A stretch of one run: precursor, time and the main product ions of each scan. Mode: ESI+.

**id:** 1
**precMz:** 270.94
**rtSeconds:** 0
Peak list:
109.056;10.3
117.054;69.9
147.084;21.2
148.968;22.7
157.989;29.1
169.193;35.7
176.898;16.8
194.879;33.2
197.107;10.4
204.821;100.0
215.048;16.9
225.171;55.2
232.930;47.8
234.934;49.4
268.949;41.7

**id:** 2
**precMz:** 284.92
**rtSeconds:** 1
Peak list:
109.060;7.6
120.970;15.2
143.157;4.0
149.154;7.0
177.104;51.2
197.169;6.2
206.960;4.6
211.169;5.9
223.025;11.6
227.240;4.2
229.105;3.7
235.037;20.6
252.989;16.9
256.033;4.4
266.940;81.3
270.293;28.4
271.009;100.0
275.323;5.8

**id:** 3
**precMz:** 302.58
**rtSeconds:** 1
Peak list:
121.119;7.1
189.238;14.8
204.172;5.1
206.948;8.8
208.946;100.0
217.023;9.7
228.755;4.3
242.149;4.9
246.179;31.2
262.951;6.5
264.808;4.6
267.158;13.7
278.796;52.7
284.111;13.1
285.193;41.9
285.887;9.1
290.856;11.0
300.907;11.6

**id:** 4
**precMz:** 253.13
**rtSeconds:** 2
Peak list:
80.931;6.5
95.048;4.4
108.968;6.9
110.971;4.2
123.106;7.7
137.036;3.2
147.076;3.5
155.098;3.5
163.101;3.6
169.120;5.4
177.176;4.0
179.127;5.3
197.102;7.4
211.229;3.2
217.170;69.3
225.214;78.9
229.889;12.7
235.105;100.0

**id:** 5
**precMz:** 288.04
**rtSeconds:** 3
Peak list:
121.012;50.7
128.825;13.0
148.918;14.4
174.915;82.3
185.197;19.2
189.995;100.0
199.239;29.9
204.078;58.8
211.024;43.0
216.839;23.7
218.270;43.8
246.075;57.3
265.020;15.9
269.149;29.5
270.161;28.8
274.005;48.9
281.202;19.9
282.082;17.0

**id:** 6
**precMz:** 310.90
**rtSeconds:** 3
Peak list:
120.882;8.2
176.811;36.0
193.070;13.6
209.219;11.0
216.762;8.4
226.170;7.8
239.060;7.3
240.955;21.1
265.326;9.3
273.245;23.8
275.313;100.0
278.135;19.0
282.097;19.8
282.948;12.8
287.827;14.9
293.248;29.9
298.036;24.9
298.963;14.2

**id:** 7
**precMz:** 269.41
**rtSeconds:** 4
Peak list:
109.092;15.2
135.165;7.4
157.015;12.0
157.966;8.8
158.813;12.8
180.126;14.4
184.954;37.5
209.126;17.7
213.153;15.8
217.129;26.9
237.077;100.0
245.918;10.7
249.134;17.1
251.197;54.3
252.206;18.1
260.225;33.6
266.186;45.1
266.928;28.9

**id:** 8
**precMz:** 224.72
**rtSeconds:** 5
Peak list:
71.040;7.9
80.974;24.7
95.000;80.6
96.907;10.4
104.894;11.1
109.056;30.0
110.998;6.0
113.083;22.3
123.138;9.5
151.163;13.4
155.163;31.1
168.078;26.0
168.925;100.0
177.991;12.0
179.036;6.3
206.153;10.5
215.169;30.1
223.086;7.6

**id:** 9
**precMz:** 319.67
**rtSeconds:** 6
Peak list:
188.884;17.2
207.175;14.3
223.066;6.6
234.233;21.4
242.250;8.8
249.203;6.8
263.264;33.4
273.223;19.5
277.191;21.7
281.130;7.9
283.186;36.8
289.841;27.8
291.099;16.1
295.792;91.4
296.933;35.3
301.241;100.0
302.333;22.7
312.673;25.9

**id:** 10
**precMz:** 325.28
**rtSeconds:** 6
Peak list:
137.019;7.2
199.033;20.5
203.058;7.2
212.830;7.6
228.785;21.4
235.205;18.3
255.217;15.7
275.243;31.3
278.821;9.3
289.305;23.6
296.202;8.0
303.068;13.8
305.309;11.7
307.104;100.0
307.708;7.8
313.053;14.7
322.208;30.1
322.949;17.8

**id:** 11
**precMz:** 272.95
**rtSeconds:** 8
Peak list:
138.973;6.1
157.053;6.7
159.000;13.0
162.898;7.8
175.147;12.5
178.947;17.3
189.203;10.6
197.119;5.0
203.052;15.8
213.257;7.3
215.177;20.9
217.063;22.1
227.238;17.2
235.240;4.5
242.238;11.7
244.733;5.9
255.252;100.0
259.117;12.5

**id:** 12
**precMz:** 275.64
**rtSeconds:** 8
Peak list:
105.045;25.4
118.991;33.0
131.006;19.9
133.081;50.1
145.095;44.5
147.077;59.3
157.047;16.6
159.098;73.5
161.126;48.8
171.120;14.4
173.086;62.2
175.215;14.7
183.105;24.0
187.146;17.6
215.241;14.6
229.237;34.4
239.185;53.4
257.115;100.0

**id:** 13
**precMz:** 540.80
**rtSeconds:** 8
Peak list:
268.947;5.2
271.085;7.3
301.100;6.2
302.041;9.3
407.927;34.3
438.956;22.9
439.835;19.9
444.304;8.1
455.086;9.8
461.951;41.6
479.052;13.2
491.389;18.6
506.799;7.4
517.368;29.0
522.477;100.0
523.465;14.7
526.792;8.4

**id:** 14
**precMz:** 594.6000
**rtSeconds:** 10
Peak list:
258.200;13.4
325.336;16.4
345.289;20.3
369.902;25.5
465.402;46.9
474.296;60.0
475.790;25.0
496.370;13.0
498.992;37.5
501.860;18.5
513.807;14.1
517.891;19.9
535.812;22.1
547.626;52.5
548.299;100.0
570.225;49.5
576.201;26.8
577.325;79.4

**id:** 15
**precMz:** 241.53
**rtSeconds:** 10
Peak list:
80.998;10.5
106.964;12.0
125.050;11.9
147.964;18.1
161.929;9.1
170.127;8.3
182.200;11.3
183.062;26.5
200.060;22.8
205.098;27.6
206.100;7.0
213.138;29.5
223.263;100.0
224.107;7.6
227.943;12.9
231.141;13.6
231.742;14.2
239.220;17.0

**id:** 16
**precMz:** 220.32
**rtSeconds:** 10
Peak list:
100.085;14.0
135.985;23.2
144.139;8.7
149.123;12.2
159.112;10.3
160.060;56.3
164.076;54.7
174.981;36.1
178.163;56.6
182.964;30.5
184.115;100.0
188.090;32.5
191.949;25.0
196.951;33.9
202.095;59.3
203.170;68.1
204.053;34.3
214.053;28.3

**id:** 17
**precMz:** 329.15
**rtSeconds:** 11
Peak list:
145.150;22.7
164.879;9.0
187.072;12.3
192.871;13.5
250.871;25.6
252.928;97.4
266.941;13.8
274.696;20.6
275.330;90.4
287.788;9.3
291.324;14.9
293.191;8.7
300.158;9.2
302.977;13.8
311.080;100.0
311.835;8.1
319.940;15.3
329.148;7.1

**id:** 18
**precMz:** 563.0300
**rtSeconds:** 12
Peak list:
293.288;100.0
454.950;12.1
469.291;17.3
473.291;10.1
474.183;4.0
490.521;29.8
492.957;15.9
507.363;10.3
516.937;4.5
533.985;14.5
539.203;22.0
541.735;7.3
544.872;5.4
556.911;4.5

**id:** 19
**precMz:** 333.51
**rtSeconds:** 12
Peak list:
133.037;20.9
135.047;13.5
189.030;58.0
202.973;8.1
233.206;18.1
244.073;15.2
263.154;29.4
272.989;29.6
292.001;57.4
298.766;58.3
305.051;20.2
305.962;20.7
309.337;30.0
309.965;37.1
313.247;14.7
315.083;100.0
316.169;40.9
324.750;16.5

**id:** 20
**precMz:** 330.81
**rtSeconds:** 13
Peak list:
177.139;3.9
192.138;2.4
219.127;3.1
233.884;2.3
252.944;14.3
254.716;4.1
270.270;2.9
272.152;4.6
274.229;2.7
281.335;3.3
295.085;6.1
306.140;9.3
308.154;3.6
318.118;5.4
321.049;100.0
321.733;32.5
322.351;14.1
326.266;4.1

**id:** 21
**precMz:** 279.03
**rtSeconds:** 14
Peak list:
103.125;2.1
148.070;1.5
148.985;27.6
166.888;5.4
174.906;1.7
179.193;1.3
183.107;2.2
204.155;12.4
204.831;100.0
214.947;1.6
219.235;4.3
229.156;11.4
232.986;4.6
247.291;8.8
247.934;1.4
249.741;1.2
261.121;9.5
270.186;1.7

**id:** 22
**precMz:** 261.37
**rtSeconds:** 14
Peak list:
85.066;36.5
93.017;7.9
112.856;22.2
114.936;17.1
147.075;50.9
161.049;7.3
165.001;7.0
166.810;33.0
185.165;21.9
187.170;6.0
191.214;14.4
201.088;22.8
203.197;13.3
204.953;8.5
215.220;32.0
225.180;23.1
243.078;100.0
255.262;8.6

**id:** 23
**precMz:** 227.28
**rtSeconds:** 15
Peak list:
81.059;14.1
82.979;5.5
93.018;7.1
94.943;41.0
96.979;10.4
107.007;8.9
108.990;22.4
110.980;10.4
120.997;18.1
123.030;9.2
135.037;41.9
139.104;8.0
149.153;18.6
150.994;5.1
153.006;5.4
154.884;4.7
191.063;100.0
209.153;80.1

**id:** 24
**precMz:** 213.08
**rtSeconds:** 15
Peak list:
84.899;16.0
96.948;12.6
106.958;56.2
126.926;16.6
130.088;18.1
133.115;10.8
136.828;12.2
142.998;19.1
152.906;15.3
157.181;26.1
171.091;86.0
177.084;28.8
180.902;15.6
185.039;65.9
195.176;100.0
202.828;40.5
208.045;31.0
209.040;17.8

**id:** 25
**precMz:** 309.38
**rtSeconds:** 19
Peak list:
160.926;3.2
165.043;3.8
167.008;3.2
210.039;3.0
212.919;3.4
239.126;6.1
242.152;3.1
249.224;3.0
260.764;4.2
265.182;3.1
267.028;3.3
270.947;6.4
275.996;3.2
277.268;100.0
291.166;32.3
295.278;5.2
298.847;3.0
306.916;6.8

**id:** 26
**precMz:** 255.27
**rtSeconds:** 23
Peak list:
102.001;9.9
109.148;3.8
118.884;3.3
130.051;22.4
149.050;4.2
180.948;16.2
191.116;20.3
194.971;11.9
201.131;11.3
209.150;20.1
213.221;3.5
219.212;33.6
227.158;72.7
229.747;5.8
232.050;6.4
237.185;100.0
239.911;3.3
253.120;2.7

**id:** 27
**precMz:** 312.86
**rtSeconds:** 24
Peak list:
120.875;11.5
147.139;7.8
149.004;24.6
176.997;21.4
199.014;10.5
204.790;100.0
239.009;7.1
257.215;4.9
258.145;5.8
266.958;35.5
275.118;20.7
276.234;5.3
279.296;8.3
284.937;11.1
291.269;10.0
294.351;30.4
295.283;29.5
304.111;7.7

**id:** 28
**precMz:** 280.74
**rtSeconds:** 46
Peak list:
150.097;25.6
185.136;25.2
189.094;27.9
193.193;61.1
194.157;30.4
197.245;31.3
198.822;27.7
223.881;26.2
225.167;39.4
235.973;44.6
248.307;23.7
249.231;63.8
251.130;91.3
253.185;40.0
262.126;44.2
263.138;67.5
264.953;35.2
272.005;100.0

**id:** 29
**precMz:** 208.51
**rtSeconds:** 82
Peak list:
68.068;15.7
79.052;16.7
80.981;100.0
81.924;45.8
94.993;97.7
96.133;80.4
98.056;19.1
109.082;18.5
109.947;42.5
122.980;21.2
123.998;36.2
138.171;27.5
152.107;16.8
180.094;27.4
190.142;30.6
194.238;18.7
202.111;21.4
202.815;30.0

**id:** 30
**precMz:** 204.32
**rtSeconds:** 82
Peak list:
60.001;21.6
85.950;7.9
119.014;3.8
121.998;2.7
126.995;100.0
140.045;2.6
145.029;38.5
148.089;2.9
161.941;2.8
174.794;4.7
176.051;20.6
177.201;8.5
177.998;4.3
186.128;33.8
186.941;5.7
189.200;9.3
194.231;5.0
199.820;4.3

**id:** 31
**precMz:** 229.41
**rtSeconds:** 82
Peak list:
115.957;2.2
131.984;1.9
133.057;2.1
135.009;100.0
136.084;5.8
151.048;10.5
169.116;3.6
173.055;5.1
183.131;3.0
184.096;15.7
186.066;21.4
187.127;3.9
197.144;3.4
200.916;8.3
202.095;3.7
211.163;8.7
212.165;10.0
219.797;4.1

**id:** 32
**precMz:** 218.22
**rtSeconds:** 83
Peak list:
97.982;10.2
126.944;48.1
140.975;1.5
144.941;1.5
158.981;100.0

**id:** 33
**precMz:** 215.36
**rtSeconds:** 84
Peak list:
168.079;11.4
169.079;100.0
186.920;1.7
197.016;2.4
208.934;1.3
209.799;6.3

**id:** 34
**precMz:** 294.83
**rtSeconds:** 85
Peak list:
166.038;4.0
234.024;2.0
248.243;2.3
250.160;1.2
271.720;100.0
276.033;3.8
276.969;3.1
287.741;3.6

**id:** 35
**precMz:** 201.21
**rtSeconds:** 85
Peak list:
59.915;71.4
69.942;3.8
97.904;100.0
99.032;2.2
116.012;56.1
141.964;53.5
145.044;3.0
147.063;1.8
155.027;5.1
159.109;1.8
168.100;3.4
169.096;10.2
173.003;3.5
176.820;2.9
177.963;15.1
183.235;4.0
185.982;6.9
186.929;21.9

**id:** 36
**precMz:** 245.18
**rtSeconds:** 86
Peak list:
186.106;11.7
197.176;2.1
199.183;2.6
202.890;1.0
209.011;5.6
213.073;2.1
216.908;11.1
221.756;100.0
224.945;2.9
227.127;7.6
230.045;23.1
230.762;2.0
236.226;1.1
239.229;26.5

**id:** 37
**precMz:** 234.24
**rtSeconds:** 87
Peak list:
81.887;2.5
82.919;8.6
97.958;100.0
114.917;12.7
174.910;24.2
188.040;1.3
202.065;2.9
203.938;1.4
216.056;2.5

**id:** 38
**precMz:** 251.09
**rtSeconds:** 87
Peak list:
129.021;1.1
143.053;2.0
146.953;2.4
156.903;3.9
158.884;1.2
174.825;3.5
189.039;2.3
191.027;2.1
205.031;20.0
222.991;100.0
232.980;36.2
239.208;1.1
242.144;2.0

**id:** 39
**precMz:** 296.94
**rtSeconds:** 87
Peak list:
237.230;1.1
238.223;1.5
265.243;1.7
267.009;1.2
273.746;100.0
274.796;1.2
275.704;1.1
276.722;1.2
278.214;1.3
278.991;6.3
283.819;2.1
284.816;1.6
287.248;1.7
288.002;2.2
289.220;1.6
290.245;4.4

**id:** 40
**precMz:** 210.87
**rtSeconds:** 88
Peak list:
116.154;9.2
130.137;11.3
137.107;10.3
147.137;5.4
154.170;6.7
155.177;45.5
165.040;9.6
170.933;14.1
174.789;15.9
176.920;13.2
182.809;27.0
184.844;41.7
186.798;17.7
187.867;10.6
191.237;7.7
193.062;62.7
198.851;24.7
200.790;100.0

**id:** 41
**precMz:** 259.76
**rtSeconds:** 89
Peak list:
124.986;14.6
200.094;13.2
213.165;16.0
214.128;33.5
216.852;28.8
224.089;13.7
227.116;51.2
228.196;54.8
229.230;14.1
230.958;14.8
231.947;25.9
235.757;18.8
236.769;37.5
241.144;100.0
242.092;48.1
243.946;28.4
249.964;23.6
250.990;29.9

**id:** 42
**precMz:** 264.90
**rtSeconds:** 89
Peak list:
174.116;8.9
174.933;20.3
184.996;15.0
186.911;7.8
188.071;10.0
189.058;46.9
191.797;20.8
192.826;42.8
205.204;39.8
222.968;76.4
229.125;7.5
232.945;15.2
236.895;17.9
241.771;68.9
246.142;29.0
247.067;100.0
252.773;10.7
256.271;12.9

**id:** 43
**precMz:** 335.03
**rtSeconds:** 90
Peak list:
173.056;13.1
229.933;5.6
231.091;8.4
258.127;5.6
269.049;5.5
274.808;10.9
276.131;100.0
287.357;5.2
289.136;6.9
291.728;7.3
298.314;4.5
299.228;6.6
302.100;4.6
303.235;9.1
305.314;14.3
314.942;4.3
316.929;18.5
320.031;5.1

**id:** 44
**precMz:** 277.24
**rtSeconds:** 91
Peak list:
114.972;18.6
160.821;14.3
185.058;29.8
186.965;27.0
204.145;30.8
204.879;60.0
217.038;22.0
218.078;11.7
218.838;41.3
223.069;12.6
226.740;12.8
230.921;16.6
232.967;12.5
245.023;51.6
246.976;16.4
259.040;100.0
262.809;23.5
266.195;37.8

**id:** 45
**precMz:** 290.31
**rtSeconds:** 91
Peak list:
186.074;4.2
187.083;8.9
188.104;1.9
198.038;1.1
200.144;2.0
212.085;1.4
213.073;4.3
222.203;5.8
230.107;17.5
231.084;76.8
232.049;2.9
242.263;1.8
244.021;2.5
257.041;1.5
258.068;2.0
272.114;6.1
275.112;100.0
276.055;5.7

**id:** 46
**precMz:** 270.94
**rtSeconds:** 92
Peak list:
116.063;23.4
167.200;16.7
197.122;15.8
210.255;16.8
211.162;21.0
212.241;23.0
213.044;11.8
216.849;11.7
221.026;14.6
227.975;11.1
234.052;17.5
239.151;58.5
241.080;15.1
251.986;13.6
253.171;100.0
256.246;46.6
260.242;15.7
262.048;12.5

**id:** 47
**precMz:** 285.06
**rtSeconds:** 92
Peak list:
174.170;13.2
195.948;18.6
197.070;37.6
217.238;8.4
218.866;15.3
223.006;9.0
224.945;21.6
226.057;41.8
236.965;12.8
239.100;12.2
241.164;20.1
249.299;11.2
253.103;13.6
256.922;16.2
267.153;34.6
270.162;100.0
271.106;10.1
274.098;14.9

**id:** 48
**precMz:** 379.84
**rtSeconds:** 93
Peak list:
196.159;1.0
217.090;2.7
218.023;5.9
236.124;2.6
297.705;1.3
298.909;1.4
316.381;1.1
319.212;1.1
320.133;2.7
347.142;100.0
348.179;14.1
350.411;1.3
351.717;1.3
361.079;22.2
362.093;5.3
365.104;1.0
367.080;1.1
370.683;1.7

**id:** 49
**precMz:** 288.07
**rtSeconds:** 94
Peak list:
152.099;13.0
186.076;13.8
201.964;7.3
214.017;7.5
215.114;9.5
216.161;11.4
228.034;7.3
228.934;17.5
230.159;64.3
243.247;12.5
256.193;11.7
257.927;11.4
259.813;10.0
266.036;8.3
269.991;51.6
271.318;24.1
274.076;100.0
279.224;14.7

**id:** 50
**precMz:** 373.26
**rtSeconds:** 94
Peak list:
196.958;100.0
199.040;84.3
273.150;7.6
291.277;7.0
293.339;9.0
313.007;5.8
314.212;5.8
327.211;7.3
337.100;5.3
341.395;9.3
342.899;5.6
348.950;10.2
349.692;76.9
355.293;36.6
356.213;4.5
366.940;12.7
367.874;4.7
369.705;5.0

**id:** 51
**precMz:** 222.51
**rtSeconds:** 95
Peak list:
94.006;4.4
98.121;3.5
101.909;100.0
144.110;16.3
144.980;51.7
150.073;3.3
161.923;73.1
163.051;4.9
184.910;3.0
190.118;26.4
199.011;13.9
203.986;86.2
205.123;6.6
208.138;7.7
209.854;5.3
211.875;4.3
212.868;14.4
217.161;4.8

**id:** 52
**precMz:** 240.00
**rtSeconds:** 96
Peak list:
83.959;8.9
85.049;9.0
109.973;6.0
120.986;2.9
137.035;3.5
176.054;2.8
180.042;34.2
181.043;81.4
184.078;3.1
196.039;6.7
208.140;100.0
212.177;5.6
216.273;4.0
216.970;10.3
220.183;3.0
222.032;26.6
222.915;48.4
234.792;14.8

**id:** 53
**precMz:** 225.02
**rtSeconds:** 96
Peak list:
81.022;8.9
94.896;28.4
96.992;4.5
105.103;3.5
109.018;4.6
137.047;5.6
151.092;8.4
156.913;2.5
165.146;5.3
168.970;25.6
178.955;5.7
184.853;9.8
193.034;8.0
197.030;14.8
206.966;21.3
210.029;13.2
219.773;100.0
222.870;9.5

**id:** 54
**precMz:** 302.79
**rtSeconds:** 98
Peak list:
186.174;2.5
196.084;5.2
229.126;4.5
235.178;4.4
243.008;5.1
244.166;19.8
245.043;2.9
256.253;3.5
257.032;3.6
258.179;3.0
259.193;2.6
267.113;3.9
270.148;3.5
271.257;3.6
273.174;4.4
279.965;3.1
284.953;32.4
288.132;100.0

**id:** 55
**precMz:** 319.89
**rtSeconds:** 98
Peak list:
116.084;6.8
225.047;100.0
226.090;25.7
241.831;12.4
245.193;8.8
260.137;31.9
261.089;5.4
272.944;6.2
274.103;8.4
287.237;30.8
290.074;6.7
290.745;61.6
291.685;96.4
292.798;5.1
301.092;21.7
302.092;8.6
303.928;6.2
304.667;10.1

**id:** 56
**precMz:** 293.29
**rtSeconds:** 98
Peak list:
195.944;5.3
212.120;6.2
216.882;4.9
232.956;5.8
233.932;12.3
234.773;7.7
256.831;5.2
261.192;6.4
263.891;6.7
264.879;34.7
269.792;11.9
271.080;9.7
275.070;100.0
278.274;5.9
279.055;5.1
282.934;6.4
284.354;12.6
290.292;5.3

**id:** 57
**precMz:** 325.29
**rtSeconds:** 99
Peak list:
162.952;5.7
177.081;5.5
189.026;40.1
232.819;15.9
244.109;6.4
245.048;5.6
279.015;19.5
282.725;7.8
287.182;4.9
293.137;5.5
301.056;17.2
301.878;100.0
307.084;18.4
309.228;7.6
310.376;18.7
316.221;11.8
316.933;4.9
318.679;6.5

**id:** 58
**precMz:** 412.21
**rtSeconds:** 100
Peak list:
182.126;16.5
218.028;16.2
246.057;50.1
250.092;21.8
287.821;17.8
304.694;14.6
305.772;63.1
320.822;11.1
349.755;10.8
353.142;11.5
365.980;100.0
374.167;61.9
375.444;12.9
376.057;62.6
381.350;31.9
388.938;24.8
393.986;54.9
406.299;11.4

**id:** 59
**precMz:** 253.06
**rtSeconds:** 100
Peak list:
158.984;6.7
162.832;3.5
190.964;3.6
192.845;2.8
202.042;2.7
204.960;9.6
207.040;19.8
210.781;4.0
215.216;3.6
216.962;11.4
221.148;4.5
223.040;4.2
224.810;100.0
229.862;4.8
233.066;3.3
234.967;73.0
241.942;6.0
244.249;4.0

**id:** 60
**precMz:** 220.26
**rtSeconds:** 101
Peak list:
82.994;2.9
98.028;48.3
125.969;3.9
126.951;14.6
127.901;11.6
128.939;32.9
138.050;3.2
143.027;3.3
159.016;6.1
160.081;39.8
161.006;100.0
174.104;3.5
184.030;3.5
191.959;3.7
197.024;2.3
202.023;24.8
211.174;2.3
214.815;4.7

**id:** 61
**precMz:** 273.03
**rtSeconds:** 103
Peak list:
183.154;10.4
191.780;16.4
196.088;28.7
198.852;11.5
213.919;13.2
227.022;21.9
229.016;30.5
237.097;13.4
240.965;27.3
242.032;15.3
244.101;23.3
245.001;68.2
249.910;12.2
252.718;11.4
255.012;100.0
256.718;16.1
258.127;14.7
263.887;36.3

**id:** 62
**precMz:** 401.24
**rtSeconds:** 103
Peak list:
244.989;59.9
261.837;7.1
286.864;15.6
304.732;54.2
321.203;13.0
335.291;6.9
336.933;11.5
351.342;8.1
355.071;52.6
356.879;10.7
365.008;58.1
369.026;25.0
371.104;8.2
377.665;100.0
381.179;17.8
381.785;31.4
391.781;12.8
398.730;10.1

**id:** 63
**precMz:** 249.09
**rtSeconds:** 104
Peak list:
121.087;8.0
148.986;5.3
161.127;9.1
174.985;19.5
177.035;41.3
188.977;86.8
193.175;7.4
203.199;35.6
205.079;15.7
206.149;11.2
207.105;6.8
217.153;7.8
219.172;7.6
220.963;23.3
225.777;8.3
231.009;100.0
234.752;14.7
240.284;8.3

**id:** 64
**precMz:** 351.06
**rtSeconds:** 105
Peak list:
216.200;3.7
270.077;5.4
271.224;4.6
273.228;4.0
274.106;4.2
275.065;10.8
292.046;100.0
293.186;9.3
315.102;38.3
318.250;5.7
319.109;7.5
321.114;6.3
322.171;7.8
332.340;12.8
333.214;16.8
334.134;4.6
335.839;3.9
338.256;5.6

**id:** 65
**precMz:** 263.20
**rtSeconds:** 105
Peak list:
128.982;6.2
154.989;5.3
158.978;7.3
170.787;5.3
172.845;35.1
184.965;7.9
186.985;95.5
190.187;28.2
190.791;89.6
202.832;23.8
216.809;22.6
218.228;6.3
230.946;38.7
232.744;7.7
234.939;33.6
244.980;100.0
248.119;9.9
248.747;15.4

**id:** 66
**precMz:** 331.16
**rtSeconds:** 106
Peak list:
101.951;11.3
170.987;36.5
226.143;14.8
237.093;53.6
252.881;14.2
253.979;54.0
254.804;82.5
272.201;41.3
276.029;13.5
295.119;21.6
299.111;45.1
300.154;19.5
301.140;14.4
303.041;21.5
313.005;100.0
314.100;27.0
316.773;18.1
321.747;16.4

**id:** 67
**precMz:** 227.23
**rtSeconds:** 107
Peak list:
95.085;3.6
109.098;1.7
111.052;3.3
122.948;25.7
124.029;52.3
135.104;3.9
149.066;1.8
167.069;7.6
168.037;21.0
179.041;8.5
181.042;8.5
182.066;13.2
183.083;100.0
184.129;9.6
185.061;39.6
191.237;7.3
209.089;72.2
216.923;1.9

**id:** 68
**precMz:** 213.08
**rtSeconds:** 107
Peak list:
98.118;3.5
109.057;2.7
126.889;8.6
133.089;2.7
139.035;4.1
143.004;2.7
153.183;5.1
156.942;22.9
158.840;2.9
167.015;6.7
170.892;7.6
184.104;11.2
184.903;100.0
192.774;4.6
195.227;37.1
196.241;3.3
202.783;61.1
208.045;5.9

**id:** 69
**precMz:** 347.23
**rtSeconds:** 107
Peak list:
209.205;1.9
244.009;4.8
246.056;2.2
249.073;4.5
265.120;1.9
269.963;3.7
279.148;2.3
288.024;100.0
303.206;48.3
304.092;4.1
311.178;4.4
314.050;1.9
315.232;5.0
317.217;3.3
319.013;1.9
329.053;14.6
331.984;4.2
332.785;2.0

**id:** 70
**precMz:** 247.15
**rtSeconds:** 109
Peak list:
71.995;5.8
118.030;66.3
159.016;6.5
173.099;7.5
177.044;6.9
182.877;6.0
183.882;5.7
187.021;7.5
188.010;5.8
191.111;7.5
201.090;15.6
203.104;100.0
215.076;19.6
217.008;15.0
218.772;79.4
229.099;55.2
230.086;17.6
235.912;6.0

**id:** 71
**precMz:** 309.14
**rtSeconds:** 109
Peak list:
193.146;11.8
196.100;16.0
223.829;15.1
237.176;12.9
250.201;26.0
254.939;11.2
259.943;14.7
262.913;17.7
267.017;13.3
273.144;18.2
277.231;100.0
280.839;29.3
281.701;11.0
285.266;16.4
290.849;35.0
294.847;17.9
298.889;11.9
299.741;14.4

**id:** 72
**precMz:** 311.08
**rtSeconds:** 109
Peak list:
116.075;11.0
178.865;4.1
182.044;9.6
221.068;6.2
228.866;5.0
252.126;7.5
253.049;4.5
265.039;4.5
268.714;3.7
273.137;4.7
275.145;18.8
279.235;8.4
281.176;5.9
282.784;11.0
292.991;100.0
296.007;9.7
296.865;4.0
302.712;5.5

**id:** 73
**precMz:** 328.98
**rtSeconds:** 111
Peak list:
174.952;2.8
232.988;15.3
234.993;21.4
256.266;3.2
260.756;2.7
269.224;14.3
270.064;100.0
284.876;4.6
285.727;4.9
286.784;3.0
297.172;4.7
301.086;2.9
310.381;4.8
311.059;6.7
316.995;3.5
318.087;4.1
319.136;5.7
320.023;5.6

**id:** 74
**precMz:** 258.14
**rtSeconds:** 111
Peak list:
103.981;21.6
140.045;12.0
155.981;10.4
168.880;15.2
176.150;15.4
185.996;10.8
198.040;25.3
198.963;22.8
212.107;50.3
214.210;29.0
222.221;12.2
223.153;12.8
226.155;88.1
228.765;17.5
230.196;29.6
234.839;37.4
240.189;100.0
241.081;46.6

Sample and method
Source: Okeania erythroflocculosa
Instrument: LTQ Advantage Max spectrometer
Study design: Cyanobacterium Okeania erythroflocculosa was analysed by mass spectrometry, likely for natural product discovery with GNPS molecular networking.
Method: LTQ Advantage Max
Dataset: Cyanobacteria, Okeania erythroflocculosa
